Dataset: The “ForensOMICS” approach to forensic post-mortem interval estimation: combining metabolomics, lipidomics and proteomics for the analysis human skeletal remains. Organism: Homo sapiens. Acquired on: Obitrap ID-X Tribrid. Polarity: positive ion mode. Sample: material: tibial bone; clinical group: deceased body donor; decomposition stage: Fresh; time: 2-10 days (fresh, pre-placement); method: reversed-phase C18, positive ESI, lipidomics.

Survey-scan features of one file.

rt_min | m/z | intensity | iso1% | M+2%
7.34 | 596.5258 | 2.6e5 | - | -
7.35 | 654.5313 | 6.7e5 | 50 | -
7.35 | 593.0892 | 5.3e5 | - | -
7.35 | 528.4073 | 4.3e5 | - | -
7.36 | 522.5980 | 7.0e5 | - | -
7.36 | 624.5202 | 4.6e5 | - | -
7.36 | 756.5487 | 3.7e5 | - | -
7.37 | 612.5202 | 8.5e5 | 58 | -
7.37 | 790.5569 | 5.9e5 | - | -
7.37 | 757.5548 | 3.1e5 | - | -
7.37 | 569.0696 | 2.7e5 | - | -
7.38 | 430.3812 | 1.5e6 | 32 | -
7.39 | 734.4911 | 7.5e5 | 46 | -
7.39 | 554.0600 | 5.4e5 | - | -
7.39 | 524.3757 | 4.8e5 | - | -
7.39 | 470.3515 | 4.3e5 | - | -
7.39 | 523.6012 | 3.4e5 | - | -
7.39 | 568.4427 | 3.0e5 | - | -
7.39 | 936.6618 | 2.5e5 | - | -
7.40 | 538.5199 | 4.3e5 | 42 | -
7.40 | 550.5203 | 2.5e5 | - | -
7.42 | 385.2815 | 4.4e5 | 47 | -
7.42 | 396.4211 | 3.0e5 | - | -
7.42 | 575.4139 | 2.9e5 | - | -
7.43 | 821.5715 | 8.8e5 | - | -
7.43 | 949.7219 | 6.9e5 | - | -
7.43 | 774.2538 | 6.6e5 | 71 | 70
7.43 | 993.7492 | 6.3e5 | - | -
7.43 | 782.5677 | 4.4e5 | 68 | 53
7.43 | 946.7700 | 4.0e5 | - | -
7.43 | 921.6912 | 3.6e5 | - | -
7.43 | 1126.8314 | 3.5e5 | - | -
7.43 | 802.2848 | 3.5e5 | 64 | 45
7.43 | 531.3879 | 2.9e5 | - | -
7.43 | 990.7958 | 2.9e5 | - | -
7.43 | 833.6397 | 2.7e5 | - | -
7.43 | 443.3371 | 2.4e5 | - | -
7.43 | 931.6355 | 2.4e5 | - | -
7.43 | 642.1128 | 2.4e5 | - | -
7.43 | 815.5600 | 4.0e5 | 56 | -
7.43 | 902.6287 | 3.6e5 | - | -
7.43 | 918.7389 | 2.8e5 | - | -
7.43 | 610.5047 | 2.5e5 | - | -
7.45 | 810.6013 | 1.0e6 | 53 | 14
7.45 | 487.3619 | 3.1e5 | - | -
7.46 | 1141.8235 | 3.2e5 | - | -
7.48 | 624.5205 | 7.0e5 | 40 | -
7.48 | 924.1409 | 4.8e5 | - | -
7.48 | 642.5154 | 3.2e5 | - | -
7.53 | 430.3815 | 8.0e5 | - | -
7.53 | 607.7648 | 4.7e5 | - | -
7.53 | 947.7743 | 2.7e5 | - | -
7.56 | 602.5877 | 6.5e5 | 53 | -
7.56 | 561.4499 | 4.1e5 | - | -
7.56 | 632.5256 | 3.6e5 | 48 | -
7.56 | 646.9715 | 3.2e5 | - | -
7.56 | 558.4499 | 2.6e5 | - | -
7.56 | 504.3684 | 2.4e5 | - | -
7.57 | 465.3783 | 3.2e5 | - | -
7.59 | 950.6767 | 3.8e5 | 49 | 37
7.59 | 686.5057 | 2.6e5 | - | -
7.60 | 668.4831 | 8.1e5 | - | -
7.60 | 974.7998 | 4.2e5 | - | -
7.60 | 924.6589 | 3.5e5 | 74 | -
7.61 | 558.4176 | 4.9e5 | - | -
7.61 | 568.7356 | 4.4e5 | - | -
7.61 | 452.3229 | 3.2e5 | - | -
7.65 | 1072.3084 | 1.3e6 | 105 | 108
7.65 | 587.4651 | 8.2e5 | 48 | -
7.65 | 1100.3391 | 7.8e5 | 97 | -
7.65 | 1103.3385 | 4.2e5 | 69 | 33
7.68 | 1102.3384 | 7.2e5 | - | -
7.68 | 554.4632 | 6.6e5 | - | -
7.68 | 598.4899 | 4.1e5 | - | -
7.68 | 524.4167 | 3.3e5 | - | -
7.68 | 642.5161 | 2.9e5 | - | -
7.68 | 748.5770 | 2.7e5 | - | -
7.68 | 409.3730 | 2.6e5 | - | -
7.68 | 1038.7790 | 2.5e5 | - | -
7.68 | 789.6131 | 2.4e5 | - | -
7.69 | 584.4738 | 1.1e6 | 36 | -
7.69 | 901.6259 | 6.6e5 | - | -
7.69 | 972.7858 | 4.8e5 | - | -
7.69 | 568.4015 | 4.6e5 | - | -
7.69 | 793.0653 | 3.5e5 | - | -
7.69 | 864.6257 | 3.5e5 | - | -
7.69 | 448.3385 | 3.5e5 | - | -
7.69 | 572.9339 | 2.6e5 | - | -
7.70 | 623.9551 | 1.7e6 | - | -
7.70 | 496.4220 | 1.4e6 | 34 | -
7.70 | 422.3852 | 1.2e6 | - | -
7.70 | 582.5097 | 1.1e6 | 42 | -
7.70 | 378.3591 | 1.1e6 | 23 | -
7.70 | 452.3957 | 1.1e6 | - | -
7.70 | 646.4698 | 1.0e6 | - | -
7.70 | 703.5411 | 9.9e5 | 31 | -
7.70 | 466.4112 | 9.8e5 | 32 | -
7.70 | 638.6088 | 9.6e5 | 46 | -
7.70 | 510.4372 | 9.1e5 | 30 | -
7.70 | 584.4376 | 8.2e5 | - | -
7.70 | 672.4904 | 7.2e5 | - | -
7.70 | 519.0436 | 7.1e5 | - | -
7.70 | 745.6230 | 6.9e5 | 56 | -
7.70 | 607.4300 | 6.2e5 | - | -
7.70 | 832.6362 | 6.0e5 | - | -
7.70 | 621.7713 | 5.9e5 | - | -
7.70 | 482.3701 | 5.9e5 | - | -
7.70 | 364.3431 | 5.8e5 | - | -
7.70 | 964.7145 | 5.8e5 | - | -
7.70 | 716.5161 | 5.8e5 | - | -
7.70 | 684.5617 | 5.8e5 | 42 | -
7.70 | 689.5250 | 5.4e5 | - | -
7.70 | 686.5718 | 5.2e5 | 52 | -
7.70 | 524.4514 | 5.2e5 | - | -
7.70 | 651.4564 | 4.9e5 | - | -
7.70 | 549.0629 | 4.9e5 | - | -
7.70 | 837.0905 | 4.7e5 | - | -
7.70 | 539.0504 | 4.7e5 | - | -
7.70 | 791.5941 | 4.7e5 | - | -
7.70 | 583.4111 | 4.7e5 | - | -
7.70 | 570.4214 | 4.7e5 | - | -
7.70 | 576.4118 | 4.6e5 | - | -
7.70 | 822.5740 | 4.6e5 | - | -
7.70 | 408.3332 | 4.6e5 | - | -
7.70 | 524.7094 | 4.6e5 | - | -
7.70 | 733.5510 | 4.5e5 | - | -
7.70 | 1140.8191 | 4.5e5 | - | -
7.70 | 422.3490 | 4.5e5 | - | -
7.70 | 717.5217 | 4.5e5 | - | -
7.70 | 629.4686 | 4.4e5 | - | -
7.70 | 944.7549 | 4.4e5 | 60 | -
7.70 | 483.8794 | 4.3e5 | - | -
7.70 | 598.4531 | 4.1e5 | - | -
7.70 | 392.3746 | 3.9e5 | - | -
7.70 | 536.5050 | 3.9e5 | - | -
7.70 | 637.1154 | 3.8e5 | - | -
7.70 | 436.4006 | 3.5e5 | - | -
7.70 | 392.3385 | 3.4e5 | - | -
7.70 | 581.5620 | 3.3e5 | - | -
7.70 | 536.4047 | 3.2e5 | - | -
7.70 | 1009.7441 | 3.2e5 | - | -
7.70 | 968.1666 | 3.1e5 | - | -
7.70 | 642.4797 | 3.1e5 | - | -
7.70 | 629.5030 | 3.1e5 | - | -
7.70 | 866.5996 | 3.0e5 | - | -
7.70 | 881.1176 | 3.0e5 | - | -
7.70 | 539.7189 | 3.0e5 | - | -
7.70 | 391.3433 | 2.9e5 | - | -
7.70 | 508.4577 | 2.8e5 | - | -
7.70 | 569.0698 | 2.8e5 | - | -
7.70 | 492.4555 | 2.8e5 | - | -
7.70 | 612.5054 | 2.6e5 | - | -
7.70 | 724.5075 | 2.5e5 | - | -
7.71 | 1124.9766 | 5.4e5 | 78 | -
7.71 | 626.6201 | 9.0e5 | - | -
7.71 | 658.5414 | 8.5e5 | 44 | -
7.72 | 666.1323 | 3.7e5 | - | -
7.72 | 598.4192 | 2.8e5 | - | -
7.72 | 577.4797 | 2.8e5 | - | -
7.72 | 497.3890 | 2.8e5 | - | -
7.73 | 492.3643 | 3.3e5 | - | -
7.73 | 966.7941 | 2.7e5 | - | -
7.74 | 502.4995 | 8.1e5 | 37 | -
7.74 | 582.5577 | 7.0e5 | - | -
7.74 | 611.6093 | 5.6e5 | 44 | -
7.74 | 690.4599 | 4.1e5 | - | -
7.74 | 844.5878 | 3.2e5 | - | -
7.74 | 378.3315 | 2.6e5 | - | -
7.75 | 610.1848 | 1.8e6 | 63 | 42
7.75 | 622.4727 | 5.9e5 | - | -
7.75 | 627.6235 | 3.9e5 | - | -
7.75 | 973.7895 | 3.4e5 | - | -
7.75 | 887.6100 | 3.0e5 | - | -
7.75 | 755.6050 | 2.7e5 | - | -
7.75 | 510.0343 | 2.5e5 | - | -
7.76 | 668.6197 | 6.9e5 | 52 | -
7.76 | 576.4759 | 6.3e5 | - | -
7.76 | 636.4466 | 4.7e5 | - | -
7.77 | 549.4523 | 8.7e5 | 35 | -
7.78 | 1150.9933 | 6.4e5 | 83 | -
7.78 | 573.4888 | 4.3e5 | 37 | -
7.78 | 465.3952 | 4.1e5 | - | -
7.78 | 835.6224 | 2.5e5 | - | -
7.81 | 590.5153 | 4.6e5 | - | -
7.81 | 948.7840 | 3.8e5 | - | -
7.82 | 636.5571 | 9.3e5 | 49 | -
7.82 | 829.6803 | 7.0e5 | 54 | -
7.82 | 519.3779 | 4.3e5 | - | -
7.82 | 598.4895 | 2.6e5 | - | -
7.82 | 748.5822 | 2.5e5 | 70 | -
7.83 | 976.8170 | 2.4e5 | - | -
7.83 | 546.5255 | 1.6e6 | 41 | -
7.83 | 613.4807 | 9.4e5 | - | -
7.83 | 803.6640 | 4.8e5 | 56 | -
7.83 | 702.5016 | 4.1e5 | - | -
7.83 | 624.5202 | 3.7e5 | - | -
7.83 | 836.6981 | 3.6e5 | - | -
7.83 | 609.5940 | 3.4e5 | - | -
7.83 | 804.5679 | 2.9e5 | 75 | -
7.83 | 509.6998 | 2.5e5 | - | -
